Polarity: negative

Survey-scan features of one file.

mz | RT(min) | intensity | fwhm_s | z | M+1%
544.931 | 3.08 | 2.1e2 | 6 | - | -
863.084 | 3.08 | 2.0e2 | 6 | - | -
546.927 | 3.08 | 1.7e2 | 6 | - | -
901.014 | 3.08 | 1.7e2 | 7 | - | -
541.932 | 3.08 | 1.4e2 | 6 | - | -
994.984 | 3.08 | 1.2e2 | 5 | - | -
565.940 | 3.08 | 9.9e1 | 7 | - | -
438.046 | 3.08 | 9.2e1 | 13 | - | -
996.979 | 3.08 | 7.6e1 | 4 | - | -
561.932 | 3.08 | 6.0e1 | 7 | - | -
633.970 | 3.08 | 5.7e1 | 5 | - | -
815.058 | 3.08 | 3.6e1 | 4 | - | -
551.939 | 3.08 | 3.5e1 | 8 | - | -
248.849 | 3.08 | 3.0e1 | 6 | - | -
724.953 | 3.08 | 2.9e1 | 6 | - | -
899.015 | 3.09 | 4.9e2 | 6 | - | -
518.967 | 3.09 | 1.0e2 | 10 | - | -
948.999 | 3.09 | 6.6e1 | 7 | - | -
998.973 | 3.09 | 3.5e1 | 8 | - | -
479.974 | 3.09 | 2.9e1 | 5 | - | -
625.889 | 3.11 | 4.5e1 | 8 | - | -
248.936 | 3.16 | 3.0e1 | 12 | - | -
162.892 | 3.18 | 7.0e1 | 39 | - | -
122.969 | 3.18 | 5.2e1 | 30 | - | -
158.892 | 3.18 | 2.8e1 | 14 | - | -
259.009 | 3.18 | 2.7e1 | 7 | - | -
582.098 | 3.20 | 1.1e2 | 6 | - | -
164.893 | 3.20 | 4.8e1 | 38 | - | -
161.893 | 3.20 | 3.7e1 | 9 | - | -
159.894 | 3.21 | 4.8e1 | 15 | - | -
555.172 | 3.25 | 2.3e2 | 3 | - | -
669.120 | 3.25 | 1.5e2 | 3 | - | -
250.946 | 3.28 | 2.7e1 | 10 | - | -
490.093 | 3.33 | 9.8e1 | 5 | - | -
494.102 | 3.35 | 2.4e4 | 4 | 1 | 3
615.982 | 3.35 | 1.5e2 | 3 | - | -
620.984 | 3.35 | 1.1e2 | 3 | - | -
706.029 | 3.35 | 7.0e1 | 4 | - | -
506.089 | 3.35 | 6.3e1 | 3 | - | -
478.086 | 3.35 | 5.0e1 | 5 | - | -
448.058 | 3.37 | 1.5e3 | 3 | - | -
449.051 | 3.37 | 1.1e3 | 3 | 1 | 25
654.153 | 3.38 | 9.6e1 | 4 | - | -
695.945 | 3.38 | 3.6e1 | 5 | - | -
453.046 | 3.38 | 3.3e1 | 5 | - | -
363.106 | 3.43 | 3.5e2 | 3 | - | -
146.898 | 3.43 | 2.7e1 | 20 | - | -
669.121 | 3.45 | 9.1e2 | 3 | 2 | 68
1339.266 | 3.45 | 3.1e2 | 3 | 1 | 72
697.079 | 3.45 | 9.5e1 | 5 | 2 | 103
161.893 | 3.45 | 3.3e1 | 22 | - | -
699.071 | 3.45 | 3.1e1 | 5 | - | -
250.941 | 3.47 | 2.5e1 | 21 | - | -
755.202 | 3.52 | 1.8e3 | 3 | - | -
156.894 | 3.54 | 3.7e1 | 38 | - | -
891.160 | 3.55 | 7.6e2 | 4 | - | -
445.073 | 3.55 | 3.8e2 | 6 | 2 | 46
609.143 | 3.57 | 7.2e2 | 3 | 1 | 30
683.250 | 3.64 | 2.7e2 | 3 | - | -
161.895 | 3.66 | 3.0e1 | 10 | - | -
385.114 | 3.66 | 2.9e1 | 3 | - | -
508.096 | 3.69 | 1.6e3 | 4 | - | -
511.096 | 3.69 | 7.4e1 | 4 | - | -
669.116 | 3.69 | 3.0e1 | 3 | - | -
450.059 | 3.74 | 1.2e2 | 10 | - | -
661.294 | 3.74 | 7.9e1 | 9 | 1 | 52
972.472 | 3.76 | 4.3e3 | 4 | 1 | 53
743.218 | 3.76 | 4.0e3 | 4 | 1 | 35
1052.377 | 3.76 | 3.3e3 | 3 | 1 | 52
663.310 | 3.76 | 2.5e3 | 7 | 1 | 40
1361.535 | 3.76 | 2.3e3 | 3 | 1 | 68
294.122 | 3.76 | 1.8e3 | 4 | - | -
1281.630 | 3.76 | 1.6e3 | 3 | 1 | 72
435.067 | 3.76 | 1.1e3 | 4 | - | -
354.153 | 3.76 | 1.0e3 | 4 | 1 | 24
295.136 | 3.76 | 6.9e2 | 6 | - | -
1590.788 | 3.76 | 6.4e2 | 3 | 1 | 100
1672.698 | 3.76 | 6.3e2 | 3 | - | -
1364.533 | 3.76 | 4.1e2 | 3 | - | -
603.293 | 3.76 | 3.9e2 | 4 | - | -
1490.450 | 3.76 | 1.8e2 | 3 | - | -
811.239 | 3.76 | 1.5e2 | 6 | 1 | 51
809.235 | 3.76 | 6.0e1 | 6 | - | -
422.057 | 3.77 | 4.0e2 | 4 | - | -
294.554 | 3.77 | 1.6e2 | 4 | - | -
296.148 | 3.77 | 1.4e2 | 4 | - | -
437.061 | 3.77 | 1.3e2 | 5 | - | -
962.444 | 3.77 | 1.1e2 | 5 | 1 | 71
1003.428 | 3.79 | 3.9e3 | 3 | 1 | 52
694.269 | 3.79 | 1.7e3 | 3 | 1 | 36
1313.589 | 3.79 | 9.4e2 | 4 | - | -
653.282 | 3.79 | 7.1e1 | 5 | - | -
386.117 | 3.81 | 8.4e2 | 5 | - | -
842.194 | 3.81 | 4.4e2 | 4 | - | -
223.059 | 3.81 | 3.9e2 | 4 | - | -
530.022 | 3.81 | 1.3e2 | 3 | - | -
813.250 | 3.81 | 5.7e1 | 5 | - | -
525.003 | 3.81 | 4.5e1 | 3 | - | -
205.048 | 3.83 | 3.0e2 | 5 | - | -
442.065 | 3.83 | 8.3e1 | 12 | - | -
669.120 | 3.86 | 1.9e2 | 4 | - | -
549.081 | 3.88 | 1.8e3 | 3 | 1 | 29
755.200 | 3.88 | 1.0e2 | 4 | - | -
771.193 | 3.89 | 8.7e2 | 3 | - | -
547.164 | 3.89 | 4.2e2 | 4 | 1 | 10
663.308 | 3.91 | 4.3e2 | 3 | - | -
891.155 | 3.91 | 1.3e2 | 6 | 1 | 43
1027.473 | 3.91 | 1.2e2 | 7 | 1 | 58
305.073 | 3.91 | 5.1e1 | 5 | - | -
694.268 | 3.93 | 1.0e3 | 6 | 1 | 35
354.154 | 3.93 | 5.8e2 | 4 | - | -
295.137 | 3.93 | 5.0e2 | 6 | - | -
813.237 | 3.93 | 7.8e1 | 7 | - | -
669.616 | 3.93 | 4.5e1 | 8 | - | -
918.301 | 3.95 | 1.2e3 | 3 | - | -
385.109 | 3.95 | 1.1e3 | 4 | 1 | 22
205.049 | 3.95 | 2.5e2 | 5 | - | -
608.129 | 3.95 | 1.3e2 | 6 | - | -
223.060 | 3.95 | 1.2e2 | 6 | - | -
859.234 | 3.95 | 9.3e1 | 8 | - | -
1220.307 | 3.96 | 2.8e3 | 4 | - | -
325.092 | 3.96 | 2.3e2 | 4 | - | -
753.037 | 3.96 | 2.3e2 | 3 | - | -
295.083 | 3.96 | 1.4e2 | 3 | - | -
265.071 | 3.96 | 9.8e1 | 3 | - | -
710.067 | 3.96 | 6.9e1 | 3 | - | -
783.033 | 3.96 | 3.2e1 | 6 | - | -
609.141 | 3.98 | 2.0e4 | 7 | 1 | 14
718.317 | 3.98 | 3.6e3 | 4 | 1 | 42
556.263 | 3.98 | 5.4e2 | 5 | 1 | 35
711.064 | 3.98 | 4.0e2 | 6 | 1 | 39
864.205 | 3.98 | 1.4e2 | 4 | - | -
754.294 | 3.98 | 1.4e2 | 4 | - | -
866.213 | 3.98 | 7.9e1 | 3 | - | -
122.970 | 3.98 | 5.9e1 | 23 | - | -
822.242 | 3.98 | 5.4e1 | 6 | - | -
178.840 | 3.98 | 3.0e1 | 5 | - | -
162.893 | 4.01 | 7.0e1 | 36 | - | -
492.102 | 4.01 | 3.2e1 | 5 | - | -
164.895 | 4.03 | 3.5e1 | 17 | - | -
755.202 | 4.06 | 8.4e2 | 3 | - | -
710.262 | 4.06 | 1.9e2 | 3 | - | -
670.122 | 4.06 | 2.9e1 | 5 | - | -
533.164 | 4.10 | 1.8e2 | 5 | - | -
250.942 | 4.10 | 2.8e1 | 24 | - | -
325.091 | 4.12 | 4.7e2 | 4 | - | -
295.081 | 4.12 | 2.2e2 | 5 | 1 | 13
265.071 | 4.12 | 2.1e2 | 6 | - | -
326.098 | 4.12 | 9.8e1 | 7 | - | -
668.111 | 4.12 | 3.5e1 | 7 | 2 | 122
385.116 | 4.13 | 1.4e2 | 6 | - | -
1337.238 | 4.13 | 3.3e1 | 10 | - | -
1339.276 | 4.15 | 6.2e1 | 8 | - | -
248.938 | 4.15 | 2.7e1 | 15 | - | -
563.095 | 4.17 | 4.2e3 | 4 | 1 | 32
446.083 | 4.17 | 1.8e2 | 5 | - | -
1338.237 | 4.17 | 4.8e1 | 7 | - | -
893.176 | 4.18 | 1.6e3 | 3 | - | -
895.181 | 4.18 | 2.6e2 | 3 | - | -
669.119 | 4.22 | 1.3e2 | 15 | 1 | 38
402.085 | 4.25 | 1.7e3 | 6 | - | -
525.066 | 4.27 | 1.0e3 | 3 | 1 | 25
541.062 | 4.27 | 2.6e2 | 3 | - | -
612.107 | 4.27 | 5.5e1 | 5 | - | -
593.149 | 4.29 | 3.2e4 | 3 | 1 | 30
1187.312 | 4.29 | 1.6e4 | 4 | - | -
1189.322 | 4.29 | 2.6e3 | 4 | 1 | 31
739.041 | 4.29 | 3.9e2 | 4 | 1 | 45
693.075 | 4.29 | 3.7e2 | 4 | 1 | 33
737.043 | 4.29 | 3.3e2 | 4 | 1 | 74
692.071 | 4.29 | 2.8e2 | 4 | - | -
736.046 | 4.29 | 2.7e2 | 5 | - | -
445.076 | 4.29 | 2.6e2 | 4 | - | -
735.047 | 4.29 | 2.2e2 | 5 | - | -
591.135 | 4.29 | 1.9e2 | 4 | - | -
733.045 | 4.29 | 1.9e2 | 4 | - | -
734.067 | 4.29 | 1.8e2 | 4 | - | -
796.993 | 4.29 | 1.2e2 | 5 | - | -
715.036 | 4.29 | 1.1e2 | 5 | - | -
794.985 | 4.29 | 9.2e1 | 4 | 1 | 53
798.993 | 4.29 | 8.5e1 | 8 | - | -
820.008 | 4.29 | 5.9e1 | 5 | - | -
815.005 | 4.29 | 5.1e1 | 5 | - | -
818.008 | 4.29 | 4.9e1 | 3 | - | -
861.934 | 4.29 | 2.7e1 | 5 | - | -
695.077 | 4.30 | 8.6e2 | 6 | 1 | 34
699.072 | 4.30 | 1.1e2 | 4 | - | -
769.039 | 4.30 | 6.3e1 | 5 | - | -
792.972 | 4.30 | 4.3e1 | 5 | - | -
464.075 | 4.30 | 3.2e1 | 11 | - | -
623.159 | 4.32 | 2.5e3 | 4 | - | -
1339.258 | 4.32 | 6.9e1 | 10 | 1 | 68
642.099 | 4.34 | 9.3e2 | 5 | 1 | 28
669.122 | 4.34 | 1.6e2 | 5 | 2 | 73
641.100 | 4.34 | 5.1e1 | 12 | - | -
478.090 | 4.35 | 1.7e2 | 5 | - | -
540.065 | 4.37 | 4.0e2 | 5 | - | -
513.202 | 4.37 | 4.4e1 | 5 | - | -
159.893 | 4.37 | 4.3e1 | 68 | - | -
582.092 | 4.39 | 2.3e3 | 4 | 1 | 30
